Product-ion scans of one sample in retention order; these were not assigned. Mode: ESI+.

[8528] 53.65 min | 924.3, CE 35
429.1		100.00
888.6		74.66
355.2		49.34
866.0		25.68
325.2		19.57
838.6		18.96
445.3		17.63
650.6		16.99
905.9		16.53
371.1		16.43
865.0		15.42
879.6		15.15
502.9		14.56
341.1		13.99

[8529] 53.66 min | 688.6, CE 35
671.2		100.00
670.1		73.88
653.2		60.16
629.7		48.32
590.4		43.26
433.4		30.96
642.1		30.32
630.6		29.10
625.2		26.00
626.0		24.19
599.5		20.30
627.6		20.30
517.1		18.62
474.9		18.40

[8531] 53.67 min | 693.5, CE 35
675.4		100.00
673.6		39.33
363.4		37.92
577.6		34.52
676.4		30.79
674.3		30.08
576.8		29.64
647.4		28.83
631.4		25.54
595.4		25.46
657.5		23.02
437.5		22.23
691.6		17.47
425.4		16.55

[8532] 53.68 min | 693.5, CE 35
675.5		100.00
363.3		72.85
327.3		54.44
676.5		53.81
677.6		39.72
634.5		32.50
663.7		22.42
648.6		21.47
305.5		21.20
609.3		18.95
596.5		17.14
685.3		16.80
564.6		16.39
693.7		15.62

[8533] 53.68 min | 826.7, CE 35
763.5		100.00
808.6		54.98
741.6		46.66
767.6		21.69
809.7		16.56
766.8		13.22
572.8		8.45
391.3		7.56
377.5		7.49
714.4		7.12
603.4		7.09
549.5		7.06
635.2		7.00
651.8		6.20

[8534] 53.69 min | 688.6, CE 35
653.5		100.00
669.8		78.37
628.6		60.40
590.6		51.90
629.9		45.21
671.7		38.09
641.7		32.30
630.7		27.78
627.5		26.95
603.6		26.59
670.6		26.17
545.8		20.72
614.0		20.47
599.7		18.98

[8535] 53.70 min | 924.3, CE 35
888.3		100.00
429.1		75.68
905.8		52.20
355.1		32.47
371.1		28.27
889.0		24.96
866.1		24.27
341.1		23.50
325.1		19.17
865.3		17.57
863.4		12.66
643.6		11.56
503.0		11.36
864.1		11.00

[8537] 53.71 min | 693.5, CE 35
675.3		100.00
674.0		44.60
676.5		26.81
677.7		20.51
657.3		20.39
577.7		19.70
631.5		17.14
363.4		14.77
691.7		13.92
576.7		13.87
545.6		11.39
633.6		11.00
578.7		10.36
465.7		9.95

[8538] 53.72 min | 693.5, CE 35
363.5		100.00
675.6		87.21
676.7		56.45
327.3		49.44
677.7		31.42
364.3		27.59
505.4		20.04
554.3		19.21
678.8		19.04
465.7		18.86
596.6		18.37
649.6		18.31
634.8		16.59
545.8		15.88

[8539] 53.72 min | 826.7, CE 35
763.5		100.00
808.7		53.52
741.6		45.73
809.8		30.47
808.0		25.12
571.4		19.63
791.0		19.35
725.6		13.37
335.3		11.13
486.6		10.03
631.6		9.96
569.5		9.89
520.9		9.58
624.4		9.54

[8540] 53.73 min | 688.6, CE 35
670.8		100.00
653.2		57.28
670.0		47.75
643.3		27.66
628.7		26.37
653.9		25.42
590.6		23.82
630.9		19.59
461.3		18.60
629.6		17.52
600.7		17.49
641.6		16.70
635.4		15.25
599.4		13.37

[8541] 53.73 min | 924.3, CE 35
429.1		100.00
888.7		88.92
355.1		47.53
838.3		28.34
905.8		21.15
371.1		18.87
267.2		17.18
444.6		15.69
325.1		14.82
281.1		14.34
863.6		14.11
834.8		13.27
755.9		13.09
839.3		12.02

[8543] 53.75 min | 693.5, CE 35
675.4		100.00
577.6		62.94
673.6		50.44
677.3		45.80
363.4		37.43
657.5		31.86
674.3		31.64
676.3		23.49
595.8		23.29
519.5		20.51
576.5		19.40
632.8		18.09
645.6		17.98
656.5		17.05

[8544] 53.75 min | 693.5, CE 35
675.8		100.00
363.3		67.48
676.7		62.06
677.6		44.56
596.6		23.95
575.6		22.07
663.2		19.84
649.3		16.24
519.6		14.75
573.9		14.15
520.4		13.93
693.6		11.87
577.3		11.43
650.5		11.35

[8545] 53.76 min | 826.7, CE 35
763.5		100.00
808.6		47.22
741.6		31.69
809.8		30.62
783.9		17.16
791.0		13.42
748.3		12.66
696.1		11.35
547.9		9.91
451.4		9.40
768.5		9.10
554.0		8.11
608.8		8.01
524.3		8.00

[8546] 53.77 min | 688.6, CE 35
629.6		100.00
670.7		71.00
653.0		60.45
653.7		59.52
669.8		57.13
628.6		53.81
590.7		45.70
625.4		44.90
671.5		41.60
600.5		34.06
599.6		25.17
460.6		25.15
516.3		23.83
556.5		20.58

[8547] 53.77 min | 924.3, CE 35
429.1		100.00
888.4		85.69
355.1		81.10
341.0		31.52
905.8		30.47
281.2		28.52
324.9		19.92
838.6		18.44
809.3		18.02
866.8		17.68
666.8		17.24
267.3		17.16
889.0		16.92
865.6		15.83

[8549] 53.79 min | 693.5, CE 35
675.1		100.00
673.9		60.40
577.5		53.42
675.9		35.96
576.6		31.64
657.3		29.71
633.5		28.25
363.5		27.54
677.8		25.66
676.8		21.13
691.7		19.42
578.8		17.35
635.5		17.13
634.7		16.20

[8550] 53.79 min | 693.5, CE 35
363.4		100.00
676.5		84.91
677.6		68.36
327.3		60.89
675.5		46.17
609.4		30.59
619.5		29.47
364.4		22.50
678.8		21.14
537.1		20.03
435.5		19.42
634.4		19.09
663.3		18.77
430.5		17.75

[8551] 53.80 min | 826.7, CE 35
763.5		100.00
741.9		45.68
808.5		38.87
741.2		26.71
751.6		19.85
767.1		16.89
791.9		16.33
739.7		14.38
809.1		14.25
695.6		13.49
769.0		13.17
809.8		12.43
646.3		10.88
545.7		10.38

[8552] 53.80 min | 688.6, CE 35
653.5		100.00
670.5		64.79
669.6		55.22
590.4		46.73
671.2		45.31
625.5		44.12
627.6		38.09
558.5		28.81
642.0		27.54
629.6		26.78
557.6		24.04
643.3		23.14
554.7		23.12
630.5		21.53

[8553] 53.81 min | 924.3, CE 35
429.1		100.00
355.2		54.10
888.5		53.56
877.8		27.59
341.1		26.05
906.0		23.41
838.4		19.64
371.1		15.04
906.9		14.01
281.1		13.95
865.8		13.05
810.6		12.30
325.1		12.04
793.6		10.81

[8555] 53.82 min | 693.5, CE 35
675.4		100.00
577.5		70.65
674.4		48.97
673.4		45.46
676.5		41.26
657.4		36.30
633.6		32.86
363.4		31.71
617.6		31.08
677.6		24.01
505.3		21.96
576.6		20.36
605.6		20.15
235.5		17.83

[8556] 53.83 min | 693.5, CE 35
675.5		100.00
363.4		94.19
327.3		54.10
677.6		49.56
676.6		43.21
465.5		39.43
596.4		25.00
633.6		23.63
364.3		22.42
647.7		21.37
437.3		20.04
561.6		19.27
365.7		17.86
649.0		16.15

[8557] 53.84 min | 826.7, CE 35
763.5		100.00
741.6		51.76
808.7		46.41
808.0		20.32
809.7		19.19
625.6		11.21
520.8		10.18
785.0		10.17
685.1		10.05
646.7		9.06
766.8		8.16
696.6		8.12
737.9		8.04
353.5		6.49

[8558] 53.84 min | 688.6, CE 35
669.9		100.00
653.7		96.48
670.8		83.94
671.7		80.32
590.5		50.93
629.6		50.44
653.0		48.71
641.7		46.63
599.8		39.99
628.5		32.81
627.6		31.88
574.6		28.96
352.7		27.91
642.7		27.86

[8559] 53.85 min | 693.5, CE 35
597.5		100.00
677.6		43.92
575.6		16.50
327.2		9.82
676.5		7.85
365.3		6.10
439.4		6.03
363.4		5.99
621.3		5.80
364.5		5.22
678.6		4.89
664.5		4.30
637.4		3.78
635.6		3.46

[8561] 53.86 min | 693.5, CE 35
674.5		100.00
675.5		85.74
363.3		60.35
677.6		40.01
575.7		35.16
656.7		34.42
449.6		34.25
577.6		33.94
633.5		32.64
691.6		31.54
673.4		30.59
632.1		30.30
676.7		29.00
477.3		28.64

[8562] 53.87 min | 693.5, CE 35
363.3		100.00
675.5		58.20
327.2		42.33
676.7		35.50
465.4		30.79
595.6		18.26
633.8		15.59
634.5		14.89
560.0		12.66
636.8		12.55
648.5		12.23
677.5		12.05
596.6		8.87
574.6		8.26

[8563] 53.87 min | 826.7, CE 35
763.6		100.00
808.8		51.27
741.5		27.10
767.8		24.30
808.1		21.73
391.5		11.37
584.8		11.07
670.6		10.83
737.7		10.66
344.5		10.41
739.8		9.45
765.5		9.02
645.9		8.85
766.7		8.41

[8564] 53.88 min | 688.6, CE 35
670.2		100.00
590.6		39.40
653.3		32.28
671.1		32.01
629.7		23.79
628.7		23.02
599.8		17.68
573.5		15.67
644.6		15.62
498.4		14.06
359.3		13.50
628.1		12.76
614.8		12.56
432.4		12.46

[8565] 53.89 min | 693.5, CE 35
597.6		100.00
677.6		42.99
575.6		21.33
676.5		14.23
327.3		11.88
635.4		8.81
364.4		7.85
678.6		6.89
661.3		6.73
607.4		4.30
621.4		3.89
438.9		3.73
535.7		3.68
365.5		3.67

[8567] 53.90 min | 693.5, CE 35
674.8		100.00
675.6		87.65
673.8		50.15
577.5		38.67
633.7		34.30
677.6		29.91
435.4		26.71
657.5		25.66
363.3		25.10
576.2		24.08
676.7		23.80
632.7		20.68
663.5		20.04
595.7		18.12

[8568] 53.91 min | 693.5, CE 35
363.3		100.00
675.5		88.38
676.6		85.35
327.3		45.12
663.3		24.52
596.6		22.17
364.3		18.24
465.3		16.60
439.3		14.75
595.5		14.21
347.4		11.94
609.4		11.77
489.8		11.43
678.9		11.37

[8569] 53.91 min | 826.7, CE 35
763.5		100.00
741.6		61.08
767.3		17.54
808.5		15.30
573.2		11.90
779.2		10.44
722.5		10.05
807.6		9.47
771.4		8.95
696.6		8.65
810.0		8.54
513.2		7.31
456.4		6.68
694.5		6.53

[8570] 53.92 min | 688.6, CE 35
653.3		100.00
670.5		48.49
671.5		31.01
590.6		30.32
625.7		24.24
669.6		19.32
573.5		18.87
630.5		18.51
358.9		17.60
614.5		17.59
599.6		14.48
656.6		14.25
639.4		13.57
408.6		13.50

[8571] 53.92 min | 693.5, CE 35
597.5		100.00
677.6		37.48
575.6		18.36
327.3		11.49
676.8		10.43
663.3		6.94
363.3		5.27
364.5		4.10
311.5		3.93
365.4		3.82
649.4		3.75
466.1		3.50
621.4		3.01
581.6		2.98

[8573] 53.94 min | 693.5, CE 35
674.8		100.00
673.7		57.81
675.6		41.28
657.2		35.06
577.5		33.40
677.6		33.15
691.7		26.56
576.4		25.27
363.5		24.15
631.8		22.83
663.4		19.48
655.5		13.79
575.6		13.61
646.2		13.16

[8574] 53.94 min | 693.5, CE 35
363.5		100.00
675.6		79.98
676.6		38.16
677.5		32.30
327.4		31.05
465.4		21.61
631.8		16.99
596.7		16.53
464.7		14.38
609.6		14.33
619.4		13.81
538.4		13.55
364.6		11.46
432.4		11.16

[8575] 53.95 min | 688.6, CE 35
670.7		100.00
669.6		87.35
653.1		48.83
590.6		42.97
629.7		41.85
628.6		41.31
671.5		40.14
573.6		39.33
653.8		21.59
557.9		19.20
588.7		19.02
599.7		18.49
407.4		17.75
672.1		17.72

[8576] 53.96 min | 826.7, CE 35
763.4		100.00
741.4		54.93
808.7		34.59
808.1		26.49
809.8		24.83
653.6		14.37
768.8		13.79
767.6		12.48
766.6		11.22
552.0		10.84
517.5		10.83
555.5		10.10
377.6		9.70
507.5		8.95

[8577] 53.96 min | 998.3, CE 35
963.1		100.00
980.7		37.45
963.9		20.15
767.7		16.49
939.1		14.36
970.8		11.16
771.7		9.53
490.7		9.33
843.7		9.05
810.8		8.86
356.0		8.68
937.6		8.68
743.8		8.51
716.0		8.47

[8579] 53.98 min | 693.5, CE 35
673.8		100.00
577.6		99.80
675.4		88.62
663.6		49.76
676.5		34.08
535.5		32.86
631.5		30.42
595.5		29.76
677.5		28.08
645.9		26.27
657.5		26.03
363.4		23.18
361.3		22.47
589.3		22.36

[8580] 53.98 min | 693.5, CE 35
363.5		100.00
675.6		87.70
676.7		81.93
327.2		56.45
596.7		49.27
633.3		30.18
634.5		29.59
339.4		27.00
381.2		24.87
632.0		24.80
495.2		22.50
609.3		21.11
519.7		18.63
448.5		17.90

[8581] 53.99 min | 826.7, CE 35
763.6		100.00
808.5		58.84
741.5		52.34
809.4		19.98
780.2		14.62
782.5		13.05
551.5		11.29
767.8		11.18
643.6		10.68
630.2		8.76
752.6		8.38
613.6		8.16
646.6		7.73
738.7		7.09

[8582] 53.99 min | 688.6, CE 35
671.6		100.00
670.7		85.74
669.8		73.39
590.6		70.56
630.5		67.04
628.5		49.51
627.9		45.80
653.7		42.65
629.4		40.62
573.6		31.42
353.2		29.32
653.0		27.59
603.5		27.49
599.5		23.12

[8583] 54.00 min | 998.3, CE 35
962.8		100.00
979.6		85.89
959.8		78.66
961.9		60.99
937.9		58.59
953.6		56.15
429.2		51.71
715.6		49.78
954.9		45.63
980.9		44.78
951.9		41.38
463.6		38.77
910.8		37.23
871.7		34.81

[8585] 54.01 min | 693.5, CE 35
675.1		100.00
673.9		64.65
577.6		57.57
676.3		50.20
677.5		44.26
656.0		34.69
633.6		34.08
657.6		28.37
576.4		27.00
363.6		24.45
435.4		23.84
617.7		22.96
632.6		22.60
463.4		20.97

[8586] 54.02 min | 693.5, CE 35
676.5		100.00
363.3		85.99
677.5		74.61
675.5		65.87
327.2		49.02
649.4		34.64
663.2		23.77
521.8		20.62
595.2		19.25
609.6		16.97
633.7		16.74
591.3		16.50
607.5		16.50
572.7		16.42

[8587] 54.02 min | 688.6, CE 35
670.9		100.00
671.7		77.49
653.4		76.95
590.6		66.11
573.4		54.00
629.7		46.92
628.5		41.85
669.4		30.08
644.0		27.81
599.7		26.37
358.5		24.96
600.5		24.79
502.6		24.06
625.6		23.50

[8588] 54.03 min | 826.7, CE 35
763.5		100.00
741.5		50.15
808.9		39.11
808.0		17.99
809.8		17.03
768.1		14.06
658.3		10.87
738.0		10.27
736.8		9.35
646.6		9.30
498.5		8.48
781.8		7.92
538.3		7.04
553.9		6.78

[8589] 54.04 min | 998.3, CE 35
963.5		100.00
981.0		75.49
962.3		43.55
964.1		29.54
938.8		28.00
941.0		26.83
828.7		23.84
981.9		17.91
870.6		17.59
527.0		16.86
948.4		16.86
803.8		16.35
724.5		16.14
953.8		15.72

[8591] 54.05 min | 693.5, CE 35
675.5		100.00
674.4		75.93
577.7		61.18
657.4		57.86
649.2		40.04
363.3		35.33
576.8		30.59
645.6		25.00
677.5		24.56
465.6		24.33
676.5		21.66
631.6		20.35
595.6		18.01
673.3		16.13

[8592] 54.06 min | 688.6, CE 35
653.4		100.00
670.6		93.70
628.7		46.26
590.4		38.06
599.6		37.18
630.6		35.89
671.7		33.89
629.8		29.49
573.5		27.78
532.9		22.00
625.2		21.50
359.3		19.02
669.7		16.35
431.3		15.64

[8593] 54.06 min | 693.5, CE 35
363.4		100.00
675.6		81.40
649.5		43.90
677.5		39.58
676.7		37.01
327.3		35.74
364.4		28.61
427.6		20.03
596.5		17.79
549.5		15.48
633.7		15.08
630.9		14.98
609.6		14.10
461.5		12.15

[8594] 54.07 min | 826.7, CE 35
808.7		100.00
763.4		77.88
741.7		52.20
543.7		23.91
407.1		21.48
766.2		16.94
704.8		15.80
243.5		14.40
768.2		13.62
808.1		13.59
525.0		12.67
740.1		11.79
547.7		11.29
780.8		10.47

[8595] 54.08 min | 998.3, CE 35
980.1		100.00
839.6		50.20
281.3		49.27
961.9		45.46
812.9		40.77
619.7		37.79
937.8		36.77
939.6		29.49
981.0		26.66
585.9		25.73
578.9		23.61
965.4		23.45
898.1		22.02
951.3		21.78

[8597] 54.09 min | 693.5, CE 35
675.4		100.00
676.2		91.46
674.7		62.01
577.5		45.68
657.5		42.48
673.6		41.77
633.8		39.70
363.4		30.79
631.5		29.61
545.6		27.73
595.4		27.66
437.2		26.88
691.7		25.51
632.5		24.07

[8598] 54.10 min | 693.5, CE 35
363.4		100.00
675.6		76.37
676.6		46.61
327.3		37.89
677.7		27.64
649.4		22.41
595.5		21.78
311.4		20.10
465.5		16.46
663.6		16.38
693.7		13.24
633.9		13.22
476.5		12.79
505.5		12.13

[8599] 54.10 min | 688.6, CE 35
670.8		100.00
653.6		69.04
671.6		63.67
590.6		36.33
629.6		34.28
669.6		31.81
558.2		27.37
628.6		26.83
613.6		26.29
630.6		26.27
642.6		25.83
625.6		22.00
324.4		21.42
573.4		20.45

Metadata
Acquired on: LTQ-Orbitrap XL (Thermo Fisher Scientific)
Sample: a blank or control run
Title: Medicago truncatula shoot metabolite analysis using stable isotopes
Accession: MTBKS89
